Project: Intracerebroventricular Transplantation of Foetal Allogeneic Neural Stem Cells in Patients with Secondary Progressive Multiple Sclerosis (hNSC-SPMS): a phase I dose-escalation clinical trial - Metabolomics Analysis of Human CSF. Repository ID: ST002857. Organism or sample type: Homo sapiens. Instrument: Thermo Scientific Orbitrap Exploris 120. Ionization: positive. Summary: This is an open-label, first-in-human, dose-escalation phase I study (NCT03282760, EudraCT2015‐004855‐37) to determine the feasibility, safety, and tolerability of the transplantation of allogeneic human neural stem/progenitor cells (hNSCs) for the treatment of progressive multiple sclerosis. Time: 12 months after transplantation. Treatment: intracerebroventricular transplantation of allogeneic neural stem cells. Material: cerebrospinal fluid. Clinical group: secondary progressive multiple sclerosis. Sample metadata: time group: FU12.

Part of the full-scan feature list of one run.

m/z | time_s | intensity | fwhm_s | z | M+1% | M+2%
343.2857 | 126 | 1.5e5 | 7 | - | - | -
406.8397 | 126 | 1.3e5 | 5 | - | - | -
384.8266 | 126 | 7.7e4 | 8 | - | - | -
797.1623 | 126 | 6.7e4 | 16 | 1 | 64 | -
291.1930 | 126 | 4.2e4 | 2 | - | - | -
261.1097 | 126 | 5.7e5 | 1 | - | - | -
136.0216 | 126 | 2.4e5 | 1 | - | - | -
270.3156 | 126 | 6.3e4 | 1 | - | - | -
385.3331 | 126 | 6.2e4 | 9 | - | - | -
249.1460 | 126 | 5.3e4 | 7 | - | - | -
279.1567 | 126 | 4.7e4 | 2 | - | - | -
781.1883 | 126 | 6.4e5 | 10 | - | - | -
689.1623 | 126 | 1.9e5 | 4 | 1 | 63 | 35
398.8423 | 126 | 1.2e5 | 7 | - | - | -
411.2718 | 126 | 1.1e5 | 1 | - | - | -
435.2353 | 126 | 7.3e4 | 1 | - | - | -
155.1067 | 126 | 6.6e4 | 4 | - | - | -
505.3351 | 126 | 5.2e4 | 1 | - | - | -
693.1174 | 127 | 2.6e5 | 6 | 1 | 61 | 40
645.1870 | 127 | 1.3e5 | 6 | - | - | -
298.1108 | 127 | 1.2e5 | 2 | - | - | -
374.3265 | 127 | 7.6e4 | 1 | - | - | -
393.2978 | 127 | 6.9e4 | 4 | - | - | -
647.1847 | 127 | 5.3e4 | 6 | - | - | -
795.5753 | 127 | 4.5e4 | 4 | 2 | 114 | -
799.1601 | 127 | 4.4e4 | 5 | - | - | -
167.1066 | 127 | 1.1e5 | 1 | - | - | -
211.1692 | 127 | 5.6e4 | 5 | - | - | -
787.6685 | 127 | 8.0e4 | 12 | - | - | -
139.1118 | 127 | 6.0e4 | 1 | - | - | -
304.8943 | 127 | 7.8e5 | 1 | - | - | -
834.5991 | 127 | 6.6e5 | 1 | 1 | 50 | 16
270.9777 | 127 | 6.3e5 | 1 | - | - | -
140.0683 | 127 | 5.0e5 | 1 | - | - | -
876.5707 | 127 | 4.6e5 | 1 | 1 | 58 | 18
498.9014 | 127 | 3.7e5 | 1 | - | - | -
180.9898 | 127 | 3.1e5 | 1 | - | - | -
80.9479 | 127 | 2.9e5 | 1 | - | - | -
835.6672 | 127 | 2.7e5 | 1 | 1 | 55 | -
850.5549 | 127 | 2.6e5 | 1 | 1 | 40 | -
372.8818 | 127 | 2.5e5 | 1 | - | - | -
833.6515 | 127 | 2.5e5 | 1 | 1 | 52 | -
352.8976 | 127 | 2.4e5 | 1 | - | - | -
440.8692 | 127 | 2.4e5 | 1 | - | - | -
218.9198 | 127 | 2.4e5 | 1 | - | - | -
566.8889 | 127 | 1.9e5 | 1 | - | - | -
181.9882 | 127 | 1.8e5 | 1 | - | - | -
807.6357 | 127 | 1.7e5 | 1 | - | - | -
186.9809 | 127 | 1.7e5 | 1 | - | - | -
725.5573 | 127 | 1.7e5 | 1 | - | - | -
420.8850 | 127 | 1.5e5 | 2 | - | - | -
768.5890 | 127 | 1.4e5 | 1 | 1 | 52 | -
488.8727 | 127 | 1.3e5 | 1 | - | - | -
944.5580 | 127 | 1.3e5 | 2 | - | - | -
902.5861 | 127 | 1.3e5 | 1 | - | - | -
766.5728 | 127 | 1.3e5 | 1 | - | - | -
818.6039 | 127 | 1.2e5 | 1 | - | - | -
377.0234 | 127 | 1.2e5 | 1 | - | - | -
406.9527 | 127 | 1.2e5 | 2 | - | - | -
804.5521 | 127 | 1.2e5 | 1 | 1 | 56 | -
209.9461 | 127 | 1.1e5 | 2 | - | - | -
183.9856 | 127 | 1.1e5 | 2 | - | - | -
474.9401 | 127 | 1.1e5 | 1 | - | - | -
284.9102 | 127 | 1.1e5 | 1 | - | - | -
759.6381 | 127 | 1.0e5 | 12 | 1 | 46 | -
809.6528 | 127 | 9.7e4 | 2 | 1 | 42 | -
634.8763 | 127 | 9.6e4 | 1 | - | - | -
384.9630 | 127 | 9.5e4 | 1 | - | - | -
796.5832 | 127 | 8.9e4 | 2 | - | - | -
162.9069 | 127 | 7.5e4 | 2 | - | - | -
540.8897 | 127 | 7.5e4 | 8 | - | - | -
200.0004 | 127 | 7.4e4 | 1 | - | - | -
508.8570 | 127 | 7.4e4 | 2 | - | - | -
794.6055 | 127 | 7.3e4 | 2 | 1 | 57 | -
472.9021 | 127 | 7.1e4 | 5 | - | - | -
702.8638 | 127 | 6.8e4 | 2 | - | - | -
306.8946 | 127 | 6.8e4 | 2 | - | - | -
780.5525 | 127 | 6.6e4 | 1 | - | - | -
201.9909 | 127 | 6.2e4 | 2 | - | - | -
781.6200 | 127 | 6.1e4 | 2 | - | - | -
792.5881 | 127 | 6.1e4 | 2 | - | - | -
821.6517 | 127 | 6.1e4 | 3 | - | - | -
354.8948 | 127 | 5.1e4 | 2 | - | - | -
556.8602 | 127 | 5.1e4 | 8 | - | - | -
576.8445 | 127 | 4.7e4 | 1 | - | - | -
608.8774 | 127 | 4.6e4 | 6 | - | - | -
422.8821 | 127 | 4.5e4 | 3 | - | - | -
828.5525 | 127 | 4.0e4 | 2 | - | - | -
812.6172 | 128 | 7.5e5 | 12 | 1 | 52 | 14
159.9692 | 128 | 6.8e5 | 1 | - | - | -
207.0320 | 128 | 6.5e5 | 1 | - | - | -
811.6694 | 128 | 4.5e5 | 12 | 1 | 51 | -
813.6853 | 128 | 4.0e5 | 13 | 1 | 55 | 17
785.6536 | 128 | 2.7e5 | 11 | - | - | -
138.9954 | 128 | 2.0e5 | 1 | - | - | -
249.0585 | 128 | 2.0e5 | 1 | - | - | -
746.6069 | 128 | 1.5e5 | 12 | 1 | 53 | -
265.0897 | 128 | 1.5e5 | 1 | - | - | -
250.0556 | 128 | 1.3e5 | 1 | - | - | -
139.9633 | 128 | 1.1e5 | 1 | - | - | -
774.6015 | 128 | 9.6e4 | 8 | - | - | -
806.5703 | 128 | 9.2e4 | 7 | 1 | 64 | -
758.5703 | 128 | 9.0e4 | 9 | - | - | -
797.6254 | 128 | 9.0e4 | 11 | - | - | -
226.0424 | 128 | 7.9e4 | 1 | - | - | -
208.0401 | 128 | 7.6e4 | 1 | - | - | -
281.1055 | 128 | 6.4e4 | 1 | - | - | -
822.6367 | 128 | 4.1e4 | 10 | - | - | -
174.9534 | 128 | 4.0e4 | 3 | - | - | -
83.0604 | 128 | 3.0e5 | 1 | - | - | -
286.3104 | 128 | 2.6e5 | 2 | 1 | 20 | -
124.0870 | 128 | 2.6e5 | 2 | - | - | -
109.0650 | 128 | 2.2e5 | 1 | - | - | -
447.3106 | 128 | 2.2e5 | 1 | - | - | -
140.0819 | 128 | 1.5e5 | 3 | - | - | -
151.1230 | 128 | 1.3e5 | 2 | - | - | -
744.5908 | 128 | 1.1e5 | 12 | 1 | 49 | -
770.6067 | 128 | 9.4e4 | 13 | - | - | -
741.1959 | 128 | 8.5e4 | 19 | - | - | -
772.6224 | 128 | 7.6e4 | 11 | - | - | -
101.0711 | 128 | 7.2e4 | 6 | - | - | -
742.1961 | 128 | 6.7e4 | 20 | - | - | -
90.0551 | 128 | 5.1e4 | 2 | - | - | -
788.6719 | 128 | 5.0e4 | 12 | - | - | -
522.3558 | 128 | 4.2e4 | 2 | - | - | -
313.2374 | 128 | 7.5e5 | 1 | 1 | 20 | -
375.2118 | 128 | 5.0e5 | 1 | - | - | -
151.1118 | 128 | 3.6e5 | 1 | - | - | -
113.0711 | 128 | 3.0e5 | 2 | - | - | -
85.0761 | 128 | 3.0e5 | 2 | - | - | -
443.1994 | 128 | 1.4e5 | 1 | - | - | -
99.0555 | 128 | 8.1e4 | 3 | - | - | -
98.0137 | 128 | 8.0e4 | 7 | - | - | -
199.1805 | 128 | 7.6e4 | 4 | - | - | -
90.0077 | 128 | 7.2e4 | 2 | - | - | -
305.1723 | 128 | 5.8e4 | 2 | - | - | -
421.7697 | 128 | 4.4e4 | 4 | - | - | -
420.7915 | 128 | 3.9e4 | 7 | - | - | -
301.0753 | 129 | 7.4e5 | 1 | - | - | -
110.5219 | 129 | 4.6e5 | 8 | - | - | -
130.5334 | 129 | 2.0e5 | 8 | - | - | -
241.0743 | 129 | 2.0e5 | 2 | - | - | -
209.1536 | 129 | 2.0e5 | 1 | - | - | -
646.1877 | 129 | 7.4e4 | 6 | - | - | -
404.3006 | 129 | 7.1e4 | 2 | - | - | -
335.2194 | 129 | 6.8e4 | 4 | - | - | -
385.3329 | 129 | 5.3e4 | 3 | - | - | -
696.1150 | 129 | 4.9e4 | 5 | - | - | -
283.1904 | 129 | 4.7e4 | 5 | - | - | -
157.1223 | 129 | 4.2e4 | 1 | - | - | -
415.2116 | 129 | 5.9e5 | 1 | - | - | -
113.9638 | 129 | 4.2e5 | 8 | - | - | -
304.2999 | 129 | 2.5e5 | 2 | 1 | 23 | -
119.0138 | 129 | 1.3e5 | 4 | - | - | -
258.2791 | 129 | 9.4e4 | 2 | - | - | -
197.1535 | 129 | 8.6e4 | 2 | - | - | -
691.1596 | 129 | 5.5e4 | 2 | - | - | -
480.1572 | 129 | 5.2e4 | 3 | - | - | -
299.1040 | 129 | 7.2e5 | 1 | - | - | -
776.2328 | 129 | 4.7e5 | 4 | 1 | 76 | 52
782.1888 | 129 | 4.5e5 | 10 | 1 | 73 | 36
321.0860 | 129 | 3.6e5 | 1 | - | - | -
192.1383 | 129 | 3.1e5 | 1 | - | - | -
688.1620 | 129 | 2.8e5 | 2 | 1 | 54 | -
103.9555 | 129 | 1.8e5 | 8 | - | - | -
99.0138 | 129 | 1.6e5 | 2 | - | - | -
384.3249 | 129 | 1.6e5 | 6 | 2 | 40 | -
109.5218 | 129 | 1.5e5 | 3 | - | - | -
343.2858 | 129 | 1.3e5 | 3 | - | - | -
97.5145 | 129 | 1.3e5 | 8 | - | - | -
486.1125 | 129 | 6.6e4 | 3 | - | - | -
227.1642 | 129 | 4.7e4 | 2 | - | - | -
409.2562 | 129 | 7.7e5 | 2 | 1 | 23 | -
109.0226 | 129 | 3.7e5 | 8 | - | - | -
431.0681 | 129 | 2.9e5 | 2 | 1 | 28 | -
181.1223 | 129 | 6.8e4 | 2 | - | - | -
640.2316 | 129 | 6.6e4 | 3 | 1 | 60 | -
263.1616 | 129 | 5.9e4 | 4 | - | - | -
339.2142 | 129 | 5.8e4 | 3 | - | - | -
383.2589 | 129 | 5.3e4 | 4 | - | - | -
89.0084 | 129 | 5.0e4 | 3 | - | - | -
277.2009 | 129 | 4.4e4 | 3 | - | - | -
487.1097 | 129 | 4.3e4 | 3 | - | - | -
333.2037 | 129 | 4.1e4 | 12 | - | - | -
211.1305 | 130 | 1.3e5 | 1 | - | - | -
398.8424 | 130 | 9.4e4 | 6 | - | - | -
243.1955 | 130 | 7.1e4 | 1 | - | - | -
359.2405 | 130 | 4.0e4 | 1 | - | - | -
299.1829 | 130 | 3.4e5 | 9 | 1 | 17 | -
165.1386 | 130 | 1.7e5 | 1 | - | - | -
307.1879 | 130 | 4.6e4 | 9 | - | - | -
173.1648 | 130 | 7.0e5 | 1 | - | - | -
111.1170 | 130 | 5.9e5 | 1 | - | - | -
311.1853 | 130 | 5.8e5 | 1 | - | - | -
327.0082 | 130 | 4.5e5 | 1 | - | - | -
329.0052 | 130 | 4.3e5 | 1 | - | - | -
176.1070 | 130 | 4.3e5 | 1 | - | - | -
333.1673 | 130 | 2.2e5 | 1 | - | - | -
406.3380 | 130 | 1.8e5 | 3 | 2 | 51 | -
393.3303 | 130 | 1.1e5 | 4 | 2 | 50 | -
111.5218 | 130 | 8.6e4 | 3 | - | - | -
90.0085 | 130 | 8.5e4 | 2 | - | - | -
359.0286 | 130 | 8.1e4 | 2 | - | - | -
433.0646 | 130 | 5.8e4 | 2 | - | - | -
797.5905 | 130 | 5.7e4 | 6 | 2 | 96 | -
112.5279 | 130 | 5.7e4 | 13 | - | - | -
795.5752 | 130 | 4.8e4 | 2 | 2 | 145 | -
99.0138 | 130 | 1.4e5 | 4 | - | - | -
407.8476 | 130 | 1.0e5 | 5 | - | - | -
809.0847 | 130 | 7.0e4 | 3 | 1 | 50 | -
518.3219 | 130 | 7.0e4 | 3 | - | - | -
822.1235 | 130 | 6.5e4 | 3 | - | - | -
391.3328 | 130 | 6.2e4 | 4 | - | - | -
183.9885 | 130 | 5.9e4 | 1 | - | - | -
821.5908 | 130 | 4.5e4 | 3 | - | - | -
209.1536 | 131 | 4.2e5 | 1 | - | - | -
496.3400 | 131 | 1.5e5 | 3 | - | - | -
449.0788 | 131 | 9.3e4 | 2 | - | - | -
484.1162 | 131 | 7.3e4 | 1 | - | - | -
229.0681 | 131 | 4.9e4 | 1 | - | - | -
194.1540 | 131 | 4.1e4 | 1 | - | - | -
235.1304 | 131 | 3.3e5 | 1 | - | - | -
515.1365 | 131 | 2.1e5 | 2 | 1 | 26 | -
446.2537 | 131 | 2.0e5 | 1 | - | - | -
473.2646 | 131 | 1.8e5 | 2 | - | - | -
502.2797 | 131 | 1.0e5 | 1 | - | - | -
527.2753 | 131 | 5.8e4 | 1 | - | - | -
119.0859 | 131 | 5.9e5 | 1 | - | - | -
165.0757 | 131 | 5.2e5 | 1 | - | - | -
276.0956 | 131 | 4.8e5 | 1 | 2 | 27 | -
135.0804 | 131 | 4.5e5 | 1 | - | - | -
867.3720 | 131 | 3.8e5 | 1 | 1 | 50 | 22
494.2538 | 131 | 2.2e5 | 1 | - | - | -
919.3852 | 131 | 2.2e5 | 1 | - | - | -
374.0792 | 131 | 2.0e5 | 1 | - | - | -
483.2489 | 131 | 1.9e5 | 1 | - | - | -
256.5824 | 131 | 1.8e5 | 1 | - | - | -
375.0770 | 131 | 1.4e5 | 1 | - | - | -
358.0666 | 131 | 9.6e4 | 1 | - | - | -
135.0790 | 131 | 9.5e4 | 1 | - | - | -
397.8346 | 131 | 9.0e4 | 4 | - | - | -
514.3164 | 131 | 4.9e4 | 1 | - | - | -
271.1880 | 132 | 7.1e5 | 1 | - | - | -
119.0843 | 132 | 6.3e5 | 1 | - | - | -
83.0605 | 132 | 5.7e5 | 2 | - | - | -
391.0914 | 132 | 2.4e5 | 1 | - | - | -
243.5220 | 132 | 2.2e5 | 1 | - | - | -
87.0918 | 132 | 2.0e5 | 2 | - | - | -
223.0088 | 132 | 1.4e5 | 1 | - | - | -
501.2964 | 132 | 1.3e5 | 1 | - | - | -
151.1117 | 132 | 1.2e5 | 1 | - | - | -
177.0546 | 132 | 1.2e5 | 1 | - | - | -
299.0618 | 132 | 1.2e5 | 1 | - | - | -
839.4195 | 132 | 1.1e5 | 1 | - | - | -
445.0107 | 132 | 1.0e5 | 1 | - | - | -
105.9537 | 132 | 9.8e4 | 5 | - | - | -
669.1564 | 132 | 9.2e4 | 4 | 1 | 66 | -
641.1561 | 132 | 9.0e4 | 1 | - | - | -
211.1693 | 132 | 8.9e4 | 1 | - | - | -
554.2729 | 132 | 8.8e4 | 2 | - | - | -
77.9988 | 132 | 8.7e4 | 4 | - | - | -
69.0447 | 132 | 8.4e4 | 2 | - | - | -
254.5846 | 132 | 8.3e4 | 1 | - | - | -
100.1123 | 132 | 8.3e4 | 3 | - | - | -
149.0233 | 132 | 7.6e4 | 1 | - | - | -
481.0610 | 132 | 7.0e4 | 2 | - | - | -
448.2910 | 132 | 6.2e4 | 3 | - | - | -
745.1546 | 132 | 5.5e4 | 5 | - | - | -
487.2801 | 132 | 5.3e4 | 1 | - | - | -
497.3434 | 132 | 5.2e4 | 3 | - | - | -
574.9672 | 132 | 4.8e4 | 4 | - | - | -
152.0473 | 132 | 4.6e4 | 4 | - | - | -
112.5195 | 132 | 4.2e4 | 5 | - | - | -
114.0551 | 132 | 4.2e4 | 1 | - | - | -
80.0495 | 132 | 3.1e5 | 2 | - | - | -
785.1468 | 132 | 1.5e5 | 4 | 1 | 60 | 43
709.1482 | 132 | 1.4e5 | 3 | 1 | 53 | 37
255.1954 | 132 | 5.7e4 | 2 | - | - | -
343.7875 | 132 | 5.1e4 | 6 | - | - | -
121.9663 | 132 | 3.6e5 | 5 | - | - | -
780.1915 | 132 | 1.4e5 | 2 | - | - | -
704.1934 | 132 | 1.2e5 | 2 | - | - | -
705.1939 | 132 | 9.6e4 | 2 | 1 | 67 | -
88.0758 | 132 | 7.1e4 | 4 | - | - | -
433.2978 | 132 | 5.4e4 | 5 | - | - | -
806.5701 | 132 | 5.3e4 | 2 | - | - | -
172.9563 | 132 | 5.3e4 | 5 | - | - | -
229.1409 | 132 | 4.9e4 | 5 | - | - | -
183.1379 | 132 | 4.8e4 | 2 | - | - | -
330.3368 | 132 | 4.5e4 | 3 | - | - | -
185.1356 | 133 | 7.1e5 | 1 | - | - | -
113.0711 | 133 | 5.3e5 | 1 | - | - | -
167.1250 | 133 | 3.7e5 | 1 | - | - | -
423.1991 | 133 | 3.6e5 | 1 | - | - | -
99.0555 | 133 | 3.2e5 | 3 | - | - | -
171.1379 | 133 | 2.2e5 | 1 | - | - | -
140.0819 | 133 | 1.8e5 | 2 | - | - | -
172.1696 | 133 | 1.7e5 | 1 | - | - | -
95.0605 | 133 | 4.4e4 | 1 | - | - | -
153.1274 | 133 | 4.1e4 | 3 | - | - | -
356.0688 | 133 | 6.2e5 | 2 | - | - | -
124.0871 | 133 | 5.0e5 | 2 | - | - | -
357.0669 | 133 | 4.9e5 | 1 | - | - | -
373.2948 | 133 | 7.9e4 | 2 | - | - | -
111.5218 | 133 | 7.4e4 | 2 | - | - | -
163.0978 | 133 | 6.0e4 | 2 | - | - | -
125.0711 | 133 | 4.2e4 | 7 | - | - | -
413.2876 | 133 | 4.9e5 | 1 | - | - | -
780.2288 | 133 | 5.8e4 | 3 | - | - | -
434.3058 | 133 | 5.1e4 | 5 | - | - | -
343.2665 | 133 | 4.1e4 | 9 | - | - | -
188.0921 | 133 | 6.4e5 | 1 | - | - | -
781.1884 | 133 | 5.7e5 | 4 | 1 | 63 | 48
167.0554 | 133 | 2.0e5 | 1 | - | - | -
149.0449 | 133 | 1.4e5 | 1 | - | - | -
140.0683 | 133 | 1.3e5 | 5 | - | - | -
190.0714 | 133 | 1.2e5 | 2 | - | - | -
201.1849 | 133 | 8.8e4 | 1 | - | - | -
209.9460 | 133 | 5.9e4 | 5 | - | - | -
189.0917 | 133 | 5.9e4 | 1 | - | - | -
298.3469 | 133 | 5.7e4 | 2 | - | - | -
434.2729 | 133 | 5.3e4 | 3 | - | - | -
809.0850 | 133 | 5.2e4 | 5 | - | - | -
183.1743 | 133 | 4.0e4 | 5 | - | - | -
179.1066 | 134 | 2.1e5 | 1 | - | - | -
372.8818 | 134 | 8.0e4 | 4 | - | - | -
68.9935 | 134 | 5.4e4 | 8 | - | - | -
137.1326 | 134 | 1.8e5 | 1 | - | - | -
250.1186 | 134 | 1.7e5 | 1 | - | - | -
305.1723 | 134 | 1.3e5 | 1 | - | - | -
556.1728 | 134 | 5.5e4 | 4 | - | - | -
371.3169 | 134 | 4.2e4 | 3 | - | - | -
795.5752 | 134 | 4.1e4 | 7 | - | - | -
323.1466 | 134 | 1.8e5 | 2 | 1 | 19 | -
435.1779 | 134 | 1.3e5 | 1 | - | - | -
411.2719 | 134 | 1.2e5 | 3 | 1 | 24 | -
90.0084 | 134 | 8.6e4 | 2 | - | - | -
503.0870 | 134 | 7.1e4 | 2 | 1 | 37 | -
740.8903 | 134 | 6.4e4 | 2 | - | - | -
321.2401 | 134 | 3.9e4 | 12 | - | - | -
212.2009 | 135 | 3.4e5 | 1 | - | - | -
369.2612 | 135 | 2.7e5 | 2 | 1 | 21 | -
451.2093 | 135 | 2.5e5 | 1 | 1 | 28 | -
423.1991 | 135 | 2.0e5 | 1 | - | - | -
329.2687 | 135 | 1.2e5 | 2 | - | - | -
353.2299 | 135 | 1.1e5 | 4 | - | - | -
429.2272 | 135 | 5.1e4 | 1 | - | - | -
407.1830 | 135 | 4.3e5 | 1 | - | - | -
433.7716 | 135 | 5.5e4 | 5 | - | - | -
718.8773 | 135 | 5.4e4 | 2 | 2 | 106 | -
281.1384 | 135 | 2.6e5 | 1 | 1 | 14 | -
505.0870 | 135 | 1.6e5 | 3 | 1 | 33 | 22
696.8641 | 135 | 5.3e4 | 2 | 2 | 94 | -
251.2005 | 135 | 3.8e4 | 1 | - | - | -
243.0838 | 136 | 7.9e4 | 2 | - | - | -
257.1148 | 136 | 2.9e5 | 1 | - | - | -
235.1329 | 136 | 2.0e5 | 1 | - | - | -
677.3286 | 136 | 8.1e4 | 1 | 2 | 70 | -
493.0427 | 136 | 4.4e4 | 2 | - | - | -
201.9910 | 136 | 4.4e4 | 2 | - | - | -
371.3269 | 136 | 4.2e4 | 2 | - | - | -
253.1799 | 136 | 4.1e4 | 2 | - | - | -
224.0633 | 136 | 7.0e5 | 1 | 1 | 4 | -
782.5679 | 136 | 6.8e5 | 1 | 1 | 51 | 11
299.0618 | 136 | 6.8e5 | 1 | - | - | -
299.0794 | 136 | 6.3e5 | 1 | - | - | -
834.5993 | 136 | 3.8e5 | 1 | 1 | 43 | 12
135.0030 | 136 | 2.9e5 | 1 | - | - | -
281.0511 | 136 | 2.8e5 | 1 | - | - | -
356.3524 | 136 | 2.8e5 | 3 | 1 | 24 | -
159.9692 | 136 | 2.7e5 | 2 | - | - | -
322.0777 | 136 | 2.4e5 | 1 | - | - | -
338.0738 | 136 | 2.0e5 | 2 | - | - | -
369.0124 | 136 | 2.0e5 | 1 | - | - | -
180.9898 | 136 | 1.6e5 | 2 | - | - | -
332.1196 | 136 | 1.4e5 | 1 | - | - | -
390.9943 | 136 | 1.3e5 | 1 | - | - | -
300.0608 | 136 | 1.2e5 | 1 | - | - | -
315.0930 | 136 | 1.2e5 | 1 | - | - | -
835.6674 | 136 | 1.1e5 | 2 | 1 | 42 | -
264.0902 | 136 | 1.0e5 | 1 | - | - | -
768.5888 | 136 | 1.0e5 | 1 | - | - | -
410.0156 | 136 | 9.9e4 | 1 | - | - | -
301.0585 | 136 | 8.8e4 | 1 | - | - | -
440.8693 | 136 | 7.9e4 | 5 | - | - | -
138.9954 | 136 | 7.8e4 | 2 | - | - | -
877.5741 | 136 | 7.5e4 | 3 | - | - | -
807.6359 | 136 | 7.4e4 | 1 | - | - | -
458.9818 | 136 | 6.9e4 | 1 | - | - | -
818.6040 | 136 | 6.5e4 | 1 | 1 | 74 | -
834.6539 | 136 | 6.0e4 | 2 | - | - | -
804.5522 | 136 | 5.9e4 | 3 | 1 | 63 | -
181.9882 | 136 | 5.8e4 | 2 | - | - | -
766.5726 | 136 | 5.7e4 | 2 | - | - | -
139.9633 | 136 | 5.7e4 | 2 | - | - | -
200.0005 | 136 | 5.3e4 | 2 | - | - | -
796.5832 | 136 | 5.2e4 | 2 | - | - | -
725.5574 | 136 | 4.4e4 | 1 | - | - | -
794.6052 | 136 | 4.3e4 | 2 | - | - | -
80.9479 | 136 | 3.9e4 | 5 | - | - | -
